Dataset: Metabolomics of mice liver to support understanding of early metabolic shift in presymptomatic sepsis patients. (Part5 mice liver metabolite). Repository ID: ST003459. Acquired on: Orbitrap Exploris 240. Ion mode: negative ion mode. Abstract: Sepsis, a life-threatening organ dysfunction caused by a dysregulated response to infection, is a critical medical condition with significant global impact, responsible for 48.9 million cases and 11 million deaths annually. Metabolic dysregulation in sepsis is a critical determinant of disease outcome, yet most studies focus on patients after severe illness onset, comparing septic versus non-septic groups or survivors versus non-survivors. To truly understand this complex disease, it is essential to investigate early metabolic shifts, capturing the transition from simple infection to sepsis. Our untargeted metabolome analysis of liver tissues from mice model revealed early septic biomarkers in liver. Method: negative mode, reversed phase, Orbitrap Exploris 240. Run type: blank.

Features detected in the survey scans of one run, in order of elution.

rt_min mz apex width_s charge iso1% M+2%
12.82 669.750 3.5e4 11 - - -
12.82 136.872 3.3e4 3 - - -
12.82 624.707 3.3e4 22 - - -
12.82 191.946 2.9e4 9 - - -
12.83 309.857 4.4e4 44 - - -
12.83 206.855 4.3e4 132 - - -
12.83 181.908 4.0e4 28 - - -
12.83 437.814 3.2e4 11 - - -
12.83 187.889 3.0e4 12 - - -
12.84 193.997 2.8e4 4 - - -
12.84 651.733 2.6e4 6 - - -
12.85 212.921 6.5e4 29 - - -
12.85 312.837 5.0e4 5 - - -
12.85 203.074 3.5e4 14 - - -
12.85 385.163 3.4e4 7 - - -
12.86 142.929 5.2e4 7 - - -
12.86 201.867 4.5e4 20 - - -
12.86 235.827 4.4e4 6 - - -
12.86 342.825 4.3e4 10 - - -
12.86 174.952 3.9e4 28 - - -
12.86 292.883 3.5e4 8 - - -
12.86 319.890 3.4e4 7 - - -
12.86 159.947 3.4e4 16 - - -
12.86 165.894 3.2e4 5 - - -
12.86 230.905 3.2e4 12 - - -
12.86 220.945 3.0e4 5 - - -
12.86 215.862 2.7e4 11 - - -
12.86 552.795 2.6e4 7 - - -
12.87 193.839 4.6e4 9 - - -
12.87 224.909 3.7e4 35 - - -
12.87 290.890 3.6e4 12 - - -
12.87 166.920 2.9e4 6 - - -
12.87 146.943 2.4e4 7 - - -
12.87 388.890 2.4e4 4 - - -
12.89 619.767 4.2e4 18 - - -
12.89 147.935 4.0e4 92 - - -
12.89 147.942 3.2e4 4 - - -
12.89 544.819 2.6e4 5 - - -
12.90 557.814 2.9e4 19 - - -
12.90 306.908 2.9e4 6 - - -
12.90 227.887 2.9e4 7 - - -
12.91 346.864 5.2e4 11 - - -
12.91 271.874 4.3e4 72 - - -
12.91 349.903 3.5e4 15 - - -
12.91 566.773 3.1e4 3 - - -
12.91 667.703 3.1e4 6 - - -
12.91 426.103 2.5e4 8 - - -
12.91 234.932 2.4e4 9 - - -
12.92 175.962 9.8e4 6 - - -
12.92 218.952 5.4e4 34 - - -
12.92 350.858 4.8e4 25 - - -
12.92 527.808 4.4e4 10 - - -
12.92 365.884 4.0e4 30 - - -
12.92 611.717 3.9e4 10 - - -
12.92 561.865 3.7e4 5 - - -
12.92 541.825 3.7e4 13 - - -
12.92 678.796 3.6e4 12 - - -
12.92 367.877 3.4e4 11 - - -
12.92 191.937 3.4e4 21 - - -
12.92 591.762 3.3e4 5 - - -
12.93 318.799 4.1e4 6 - - -
12.93 464.803 3.5e4 36 - - -
12.93 189.940 3.2e4 9 - - -
12.93 522.777 3.0e4 5 - - -
12.93 782.657 2.6e4 5 - - -
12.94 168.836 3.5e4 14 - - -
12.94 152.978 2.6e4 7 - - -
12.95 266.896 4.6e4 64 - - -
12.95 276.896 3.4e4 7 - - -
12.95 320.834 3.4e4 7 - - -
12.96 328.891 2.6e4 5 - - -
12.97 426.829 3.6e4 71 - - -
12.97 321.872 2.7e4 12 - - -
12.98 468.816 3.4e4 53 - - -
12.98 141.868 3.0e4 6 - - -
12.98 101.981 2.9e4 5 - - -
12.98 290.890 2.8e4 3 - - -
12.99 218.868 4.3e4 16 - - -
12.99 624.755 4.1e4 40 - - -
12.99 172.894 4.0e4 18 - - -
13.01 209.929 2.5e4 5 - - -
13.01 130.940 2.5e4 6 - - -
13.02 477.141 4.2e4 5 - - -
13.02 250.884 3.4e4 9 - - -
13.02 187.098 2.9e4 21 - - -
13.03 235.827 4.7e4 7 - - -
13.03 188.888 4.1e4 63 - - -
13.03 302.874 3.9e4 29 - - -
13.04 86.947 4.0e4 11 - - -
13.04 308.864 3.8e4 14 - - -
13.04 556.720 3.4e4 61 - - -
13.04 142.929 3.4e4 7 - - -
13.04 507.876 3.3e4 37 - - -
13.04 617.768 3.3e4 11 - - -
13.04 230.905 3.0e4 9 - - -
13.04 342.825 3.0e4 9 - - -
13.04 335.881 3.0e4 5 - - -
13.04 394.817 2.9e4 13 - - -
13.04 339.858 2.4e4 6 - - -
13.05 355.849 4.8e4 18 - - -
